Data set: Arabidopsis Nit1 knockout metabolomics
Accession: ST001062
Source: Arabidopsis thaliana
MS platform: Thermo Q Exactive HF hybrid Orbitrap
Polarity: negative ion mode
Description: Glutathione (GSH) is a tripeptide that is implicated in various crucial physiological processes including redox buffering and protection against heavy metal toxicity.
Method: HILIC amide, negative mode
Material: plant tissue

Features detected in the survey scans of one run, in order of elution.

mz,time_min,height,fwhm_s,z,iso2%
146.965,0.62,1.1e6,7,-,-
116.927,0.64,8.7e5,31,-,-
144.922,0.64,8.3e5,4,-,-
89.023,0.64,2.6e5,3,-,-
115.920,0.67,7.3e5,4,-,-
115.920,0.72,7.3e5,11,-,-
165.020,0.73,4.9e5,2,1,-
237.017,0.73,2.9e5,2,-,-
141.020,0.74,1.9e6,2,1,-
239.032,0.74,3.2e5,3,1,-
118.004,0.75,1.6e6,2,1,-
161.010,0.75,1.1e6,2,1,-
160.841,0.75,1.0e6,8,-,-
109.998,0.76,1.1e6,2,-,-
146.965,0.76,1.1e6,8,-,-
144.922,0.76,7.3e5,21,-,-
119.946,0.76,6.3e5,23,-,-
146.938,0.76,4.2e5,21,-,-
162.939,0.76,3.3e5,28,-,-
92.927,0.76,3.1e5,17,-,-
116.024,0.77,9.6e5,3,1,-
133.013,0.77,3.0e5,11,-,-
222.042,0.77,2.6e5,3,1,-
108.985,0.78,2.0e6,3,1,5
305.943,0.78,9.9e5,2,-,-
87.002,0.78,4.1e5,2,-,-
144.019,0.78,3.6e5,4,1,-
81.974,0.78,3.0e5,2,-,-
98.948,0.79,1.2e6,2,-,-
117.020,0.79,3.8e5,2,-,-
248.973,0.79,3.3e5,2,-,-
94.003,0.80,6.9e5,3,-,-
118.015,0.80,4.5e5,2,-,-
489.278,0.80,3.9e5,2,1,-
148.952,0.80,2.8e5,2,-,-
132.019,0.82,2.1e6,2,1,-
112.998,0.82,5.3e5,2,-,-
83.990,0.83,4.8e5,2,-,-
119.946,0.83,6.2e5,5,-,-
112.985,0.83,4.7e5,2,-,-
195.920,0.84,4.5e5,2,-,-
95.007,0.84,2.6e5,2,-,-
98.955,0.85,5.4e5,2,-,-
168.019,0.85,3.6e5,2,-,-
155.143,0.85,3.2e5,2,-,-
243.124,0.85,3.0e5,2,-,-
61.987,0.87,3.9e6,1,-,-
165.040,0.87,5.3e5,4,1,3
313.079,0.88,4.7e5,3,-,-
239.060,0.89,5.8e5,3,-,-
146.965,0.90,1.0e6,8,-,-
119.946,0.90,5.7e5,3,-,-
115.920,0.91,6.7e5,9,-,-
275.950,0.91,5.6e5,2,-,-
261.934,0.91,4.6e5,3,-,-
233.154,0.91,3.4e5,2,-,-
109.998,0.91,3.0e5,2,-,-
458.103,0.92,6.7e5,3,1,-
147.030,0.93,2.6e5,3,-,-
130.040,0.94,2.8e6,2,1,-
116.024,0.94,1.5e6,2,1,-
118.040,0.94,1.3e6,2,1,-
144.056,0.94,8.2e5,2,1,-
142.040,0.94,6.0e5,2,1,-
140.024,0.94,4.4e5,2,-,-
119.946,0.94,4.3e5,2,-,-
156.056,0.94,3.1e5,2,-,-
89.013,0.94,2.6e5,2,-,-
158.978,0.94,2.6e5,2,-,-
164.046,0.95,2.5e6,2,1,-
239.060,0.95,1.3e6,2,-,-
239.129,0.95,8.8e5,2,1,-
132.867,0.95,6.4e5,8,-,-
209.949,0.95,4.4e5,2,1,16
223.028,0.95,3.2e5,2,-,-
153.868,0.95,2.9e5,34,-,-
101.933,0.95,2.9e5,19,-,-
92.927,0.95,2.6e5,6,-,-
121.040,0.96,2.9e6,2,1,-
100.932,0.96,2.5e6,37,-,-
107.024,0.96,1.6e6,2,1,-
255.822,0.96,1.2e6,52,-,-
257.819,0.96,1.2e6,52,-,-
160.841,0.96,1.1e6,13,-,-
226.996,0.96,3.6e5,49,1,37
474.080,0.96,5.2e5,2,1,-
417.062,0.97,7.8e5,2,1,12
183.102,0.97,4.9e5,2,-,-
169.040,0.98,6.2e5,2,-,-
128.958,0.98,2.8e5,23,-,-
187.051,0.99,7.8e5,2,-,-
236.039,0.99,2.5e5,2,-,-
152.028,1.00,1.9e6,2,1,5
88.969,1.00,8.9e5,2,-,-
120.056,1.00,6.7e5,2,-,-
185.017,1.00,5.3e5,2,-,-
119.946,1.00,4.5e5,5,-,-
113.017,1.00,4.3e5,2,-,-
321.211,1.00,3.9e5,2,-,-
132.056,1.00,3.6e5,3,-,-
159.067,1.00,3.0e5,2,-,-
239.092,1.00,1.3e6,2,1,-
134.035,1.00,1.1e6,2,1,-
267.124,1.00,8.7e5,2,1,-
116.024,1.00,6.6e5,3,-,-
211.097,1.00,5.1e5,2,-,-
148.051,1.00,3.9e5,3,1,-
307.195,1.00,2.9e5,2,-,-
218.082,1.00,2.7e5,2,-,-
91.002,1.01,1.8e6,35,-,-
195.102,1.01,1.1e6,2,1,-
138.012,1.01,9.4e5,2,-,-
151.112,1.01,9.4e5,2,1,-
162.041,1.01,6.1e5,2,-,-
293.179,1.02,2.3e6,2,1,-
204.066,1.02,5.7e5,2,-,-
95.024,1.02,4.2e5,2,-,-
337.206,1.02,3.9e5,2,-,-
335.954,1.02,3.3e5,2,-,-
268.943,1.02,3.2e5,2,-,-
131.001,1.02,2.9e5,2,-,-
210.008,1.03,3.4e6,2,1,13
160.039,1.03,3.1e6,2,-,-
109.040,1.03,2.2e6,3,1,-
197.807,1.03,2.0e6,59,-,-
195.810,1.03,1.5e6,59,-,-
199.804,1.03,9.4e5,59,-,-
138.019,1.03,8.0e5,2,-,-
279.164,1.03,3.4e5,3,-,-
108.019,1.03,3.2e5,2,-,-
120.019,1.03,3.0e5,3,-,-
122.035,1.04,2.4e6,2,1,-
95.024,1.04,2.4e6,1,-,-
91.002,1.04,1.8e6,11,-,-
106.040,1.04,1.6e6,3,1,-
155.873,1.04,3.2e5,2,-,-
69.008,1.04,2.9e5,2,-,-
134.894,1.04,2.9e5,8,-,-
80.024,1.04,2.8e5,2,-,-
106.040,1.04,1.5e6,3,1,-
309.174,1.04,1.2e6,2,1,51
98.024,1.04,9.6e5,2,-,-
92.024,1.04,8.4e5,3,1,-
112.936,1.04,7.3e5,2,-,-
111.928,1.04,6.5e5,2,-,-
218.817,1.04,4.2e5,1,-,-
220.814,1.04,4.2e5,1,-,-
79.956,1.04,3.2e5,2,-,-
253.145,1.04,3.0e5,2,-,-
353.013,1.05,7.3e5,2,1,14
257.093,1.05,4.2e5,2,1,-
178.880,1.06,2.9e6,4,1,42
158.924,1.06,2.1e6,2,-,-
285.841,1.06,6.2e5,3,-,-
200.881,1.06,5.4e5,3,1,8
227.865,1.06,4.5e5,3,-,-
381.232,1.06,2.8e5,2,-,-
119.024,1.06,2.7e5,3,-,-
160.920,1.06,2.6e5,2,-,-
121.028,1.06,3.0e6,2,1,-
138.940,1.06,1.2e6,3,-,-
158.900,1.06,6.8e5,3,1,-
154.914,1.06,4.2e5,3,-,-
201.876,1.06,3.4e5,3,1,-
155.906,1.06,3.1e5,2,1,-
162.981,1.07,6.0e5,2,-,-
142.952,1.07,3.7e5,3,-,-
118.991,1.08,5.0e5,2,-,-
264.830,1.09,2.0e6,2,1,42
307.922,1.09,1.5e6,2,1,23
206.854,1.09,1.1e6,4,-,-
241.823,1.09,6.6e5,2,-,-
353.201,1.09,4.6e5,2,-,-
208.851,1.09,4.0e5,5,-,-
243.820,1.10,4.8e5,2,-,-
301.835,1.10,2.7e5,2,-,-
339.265,1.11,3.4e6,2,1,4
107.024,1.11,1.7e6,2,1,9
299.034,1.11,1.2e6,2,1,-
402.261,1.11,1.0e6,2,1,-
183.848,1.11,7.8e5,3,-,-
116.927,1.11,7.4e5,9,-,-
375.242,1.11,6.6e5,2,-,-
278.829,1.11,5.5e5,2,-,-
185.845,1.11,5.4e5,3,-,-
218.817,1.11,4.9e5,2,-,-
220.814,1.11,4.7e5,2,-,-
280.826,1.11,3.5e5,2,-,-
176.874,1.11,3.2e5,2,-,-
100.932,1.11,2.6e6,11,-,-
387.052,1.11,1.3e6,2,-,-
257.819,1.11,1.0e6,3,-,-
255.822,1.11,1.0e6,3,-,-
325.184,1.11,8.0e5,3,-,-
101.023,1.11,7.6e5,4,1,-
144.922,1.11,7.1e5,16,-,-
115.920,1.11,6.8e5,9,-,-
155.873,1.11,3.8e5,4,-,-
133.013,1.11,3.6e5,22,-,-
226.996,1.11,3.5e5,3,-,-
